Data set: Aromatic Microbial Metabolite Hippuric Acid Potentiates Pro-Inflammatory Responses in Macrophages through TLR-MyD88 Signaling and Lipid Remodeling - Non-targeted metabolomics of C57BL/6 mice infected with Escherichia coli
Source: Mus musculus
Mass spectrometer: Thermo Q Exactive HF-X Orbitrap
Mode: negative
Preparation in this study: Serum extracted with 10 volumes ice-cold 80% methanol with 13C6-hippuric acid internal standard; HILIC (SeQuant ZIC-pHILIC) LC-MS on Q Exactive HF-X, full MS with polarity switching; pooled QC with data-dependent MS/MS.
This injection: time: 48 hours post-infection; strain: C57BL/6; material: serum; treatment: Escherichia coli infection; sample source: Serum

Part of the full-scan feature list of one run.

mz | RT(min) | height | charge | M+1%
282.627 | 1.29 | 1.6e6 | - | -
297.153 | 1.29 | 1.6e6 | - | -
297.280 | 1.29 | 1.3e6 | - | -
246.192 | 1.29 | 1.3e6 | - | -
69.305 | 1.29 | 1.2e6 | - | -
75.810 | 1.29 | 1.1e6 | - | -
237.186 | 1.29 | 1.0e6 | - | -
280.597 | 1.29 | 9.4e5 | - | -
277.880 | 1.29 | 9.2e5 | - | -
82.061 | 1.29 | 6.3e5 | - | -
267.197 | 1.31 | 4.1e6 | - | -
344.154 | 1.31 | 3.9e6 | - | -
70.564 | 1.31 | 3.4e6 | - | -
535.474 | 1.31 | 3.2e6 | 1 | 28
561.489 | 1.31 | 3.2e6 | 1 | 50
299.259 | 1.31 | 3.1e6 | - | -
70.564 | 1.31 | 2.8e6 | - | -
70.060 | 1.31 | 2.5e6 | - | -
70.817 | 1.31 | 1.9e6 | - | -
563.505 | 1.31 | 1.9e6 | - | -
537.490 | 1.31 | 1.8e6 | - | -
559.474 | 1.31 | 1.2e6 | - | -
79.808 | 1.31 | 1.2e6 | - | -
75.809 | 1.31 | 1.2e6 | - | -
66.943 | 1.31 | 1.0e6 | - | -
237.150 | 1.33 | 3.7e6 | - | -
293.213 | 1.33 | 3.0e6 | - | -
282.242 | 1.33 | 2.9e6 | - | -
243.197 | 1.33 | 2.5e6 | - | -
325.218 | 1.33 | 1.6e6 | - | -
211.170 | 1.33 | 1.5e6 | - | -
215.165 | 1.34 | 3.4e6 | - | -
221.155 | 1.34 | 2.5e6 | - | -
195.139 | 1.34 | 1.8e6 | - | -
247.171 | 1.34 | 1.7e6 | - | -
533.458 | 1.34 | 1.3e6 | - | -
347.259 | 1.34 | 1.1e6 | - | -
163.113 | 1.34 | 1.0e6 | - | -
209.118 | 1.36 | 8.7e5 | - | -
313.239 | 1.38 | 3.9e6 | 1 | 18
185.118 | 1.38 | 1.1e6 | - | -
335.223 | 1.38 | 1.1e6 | - | -
185.155 | 1.38 | 9.9e5 | - | -
248.080 | 1.38 | 8.3e5 | - | -
77.272 | 1.38 | 5.8e5 | - | -
171.139 | 1.40 | 3.6e6 | - | -
187.134 | 1.40 | 2.3e6 | - | -
156.116 | 1.40 | 1.8e6 | - | -
169.123 | 1.40 | 1.5e6 | - | -
270.171 | 1.40 | 1.1e6 | - | -
250.145 | 1.40 | 7.9e5 | - | -
697.293 | 1.40 | 7.7e5 | - | -
315.254 | 1.40 | 7.0e5 | - | -
693.413 | 1.40 | 6.7e5 | - | -
157.123 | 1.42 | 3.9e6 | 1 | 16
253.145 | 1.42 | 2.1e6 | - | -
291.196 | 1.42 | 1.7e6 | - | -
353.234 | 1.42 | 9.2e5 | - | -
315.137 | 1.42 | 7.8e5 | - | -
152.035 | 1.42 | 5.1e5 | - | -
337.239 | 1.42 | 4.8e5 | - | -
866.557 | 1.44 | 4.1e6 | 1 | 60
165.041 | 1.44 | 2.9e6 | - | -
221.082 | 1.44 | 1.3e6 | - | -
568.269 | 1.44 | 8.5e5 | - | -
332.268 | 1.44 | 6.8e5 | - | -
892.573 | 1.44 | 6.0e5 | - | -
68.996 | 1.44 | 4.8e5 | - | -
311.223 | 1.46 | 4.1e6 | 1 | 17
239.060 | 1.46 | 2.9e6 | - | -
842.557 | 1.46 | 2.8e6 | 1 | 61
844.573 | 1.46 | 2.6e6 | 1 | 47
846.589 | 1.46 | 2.5e6 | 1 | 45
223.028 | 1.46 | 2.1e6 | - | -
498.290 | 1.46 | 1.4e6 | - | -
257.176 | 1.46 | 1.4e6 | - | -
349.239 | 1.46 | 1.3e6 | - | -
697.483 | 1.46 | 1.1e6 | - | -
870.588 | 1.46 | 8.1e5 | - | -
299.187 | 1.46 | 7.8e5 | - | -
840.541 | 1.46 | 5.9e5 | 1 | 69
213.015 | 1.46 | 5.5e5 | - | -
165.092 | 1.46 | 4.8e5 | - | -
149.009 | 1.46 | 3.6e5 | - | -
167.058 | 1.46 | 3.5e5 | - | -
333.257 | 1.47 | 7.3e5 | - | -
280.228 | 1.47 | 6.0e5 | - | -
817.545 | 1.47 | 5.3e5 | - | -
413.306 | 1.47 | 4.9e5 | - | -
369.229 | 1.47 | 4.5e5 | - | -
363.218 | 1.49 | 2.6e6 | 1 | 31
544.269 | 1.49 | 1.2e6 | - | -
200.129 | 1.49 | 9.1e5 | - | -
698.489 | 1.49 | 8.4e5 | - | -
513.274 | 1.49 | 4.5e5 | - | -
92.022 | 1.49 | 2.8e5 | - | -
361.202 | 1.51 | 1.6e6 | 1 | 25
240.060 | 1.51 | 5.2e5 | - | -
671.467 | 1.51 | 5.1e5 | - | -
270.207 | 1.51 | 4.1e5 | - | -
757.560 | 1.51 | 3.8e5 | - | -
731.405 | 1.51 | 3.1e5 | - | -
113.097 | 1.51 | 3.0e5 | - | -
159.103 | 1.53 | 1.6e6 | - | -
154.100 | 1.53 | 8.8e5 | - | -
281.263 | 1.53 | 7.8e5 | - | -
153.092 | 1.53 | 3.7e5 | - | -
761.547 | 1.53 | 3.7e5 | - | -
144.111 | 1.53 | 3.5e5 | - | -
148.100 | 1.53 | 3.1e5 | - | -
285.207 | 1.55 | 2.7e6 | - | -
211.134 | 1.55 | 5.6e5 | - | -
871.592 | 1.55 | 4.1e5 | - | -
105.056 | 1.55 | 3.9e5 | - | -
895.592 | 1.55 | 3.5e5 | - | -
359.186 | 1.55 | 2.9e5 | - | -
229.207 | 1.55 | 2.6e5 | - | -
431.211 | 1.57 | 6.1e5 | - | -
329.161 | 1.57 | 4.1e5 | - | -
242.176 | 1.57 | 3.3e5 | - | -
893.576 | 1.57 | 2.9e5 | - | -
816.542 | 1.59 | 1.0e6 | - | -
821.576 | 1.59 | 8.1e5 | - | -
290.117 | 1.59 | 4.4e5 | - | -
327.218 | 1.59 | 3.6e5 | - | -
183.139 | 1.59 | 3.6e5 | - | -
726.510 | 1.59 | 3.5e5 | - | -
512.269 | 1.61 | 1.1e6 | - | -
756.556 | 1.61 | 7.1e5 | - | -
205.160 | 1.62 | 9.3e5 | - | -
763.562 | 1.62 | 6.1e5 | - | -
279.272 | 1.62 | 3.9e5 | - | -
281.288 | 1.62 | 3.5e5 | - | -
725.514 | 1.62 | 2.8e5 | - | -
107.050 | 1.64 | 9.6e5 | - | -
894.588 | 1.64 | 7.1e5 | - | -
309.207 | 1.64 | 5.0e5 | - | -
188.007 | 1.64 | 4.5e5 | - | -
225.113 | 1.64 | 3.7e5 | - | -
86.000 | 1.64 | 3.6e5 | - | -
122.033 | 1.64 | 2.3e5 | - | -
154.602 | 1.64 | 2.2e5 | - | -
536.279 | 1.66 | 7.1e5 | - | -
499.267 | 1.66 | 4.8e5 | - | -
599.321 | 1.66 | 3.2e5 | - | -
143.071 | 1.66 | 3.1e5 | - | -
321.044 | 1.66 | 2.4e5 | - | -
569.272 | 1.66 | 2.4e5 | - | -
387.203 | 1.66 | 2.1e5 | - | -
138.020 | 1.68 | 3.0e6 | - | -
142.602 | 1.68 | 9.9e5 | - | -
502.285 | 1.68 | 6.3e5 | - | -
495.260 | 1.68 | 5.8e5 | - | -
169.087 | 1.68 | 4.8e5 | - | -
237.186 | 1.68 | 3.5e5 | - | -
317.161 | 1.70 | 7.4e5 | - | -
157.087 | 1.70 | 5.3e5 | - | -
391.286 | 1.70 | 4.0e5 | - | -
764.565 | 1.70 | 3.7e5 | - | -
213.113 | 1.70 | 3.5e5 | - | -
486.344 | 1.70 | 2.8e5 | - | -
403.234 | 1.70 | 2.7e5 | - | -
480.310 | 1.72 | 2.1e6 | - | -
78.959 | 1.72 | 1.9e6 | - | -
515.288 | 1.72 | 1.9e6 | 1 | 23
99.045 | 1.72 | 1.4e6 | - | -
526.295 | 1.72 | 7.1e5 | 1 | 53
79.957 | 1.72 | 5.1e5 | - | -
153.019 | 1.72 | 5.0e5 | - | -
483.243 | 1.72 | 4.7e5 | - | -
243.124 | 1.72 | 4.4e5 | - | -
227.129 | 1.72 | 3.7e5 | - | -
173.991 | 1.72 | 3.5e5 | - | -
271.192 | 1.72 | 2.9e5 | - | -
131.072 | 1.72 | 2.5e5 | - | -
478.294 | 1.74 | 1.9e6 | 1 | 31
152.996 | 1.74 | 1.6e6 | - | -
155.071 | 1.74 | 1.1e6 | - | -
436.283 | 1.74 | 3.7e5 | - | -
141.594 | 1.74 | 3.1e5 | - | -
544.342 | 1.74 | 3.1e5 | - | -
443.174 | 1.74 | 3.0e5 | - | -
385.187 | 1.74 | 2.4e5 | - | -
498.263 | 1.75 | 1.5e6 | - | -
523.360 | 1.75 | 1.2e6 | - | -
283.191 | 1.75 | 1.1e6 | - | -
182.046 | 1.75 | 9.2e5 | - | -
502.295 | 1.75 | 6.4e5 | - | -
331.192 | 1.75 | 4.4e5 | - | -
485.267 | 1.75 | 4.2e5 | - | -
243.045 | 1.75 | 4.0e5 | - | -
507.224 | 1.75 | 3.3e5 | - | -
137.023 | 1.75 | 3.1e5 | - | -
564.310 | 1.75 | 2.9e5 | - | -
172.995 | 1.75 | 2.5e5 | - | -
462.299 | 1.75 | 2.3e5 | - | -
297.207 | 1.75 | 2.2e5 | - | -
281.241 | 1.77 | 3.0e6 | - | -
78.959 | 1.77 | 2.7e6 | - | -
173.995 | 1.77 | 2.3e6 | 1 | 17
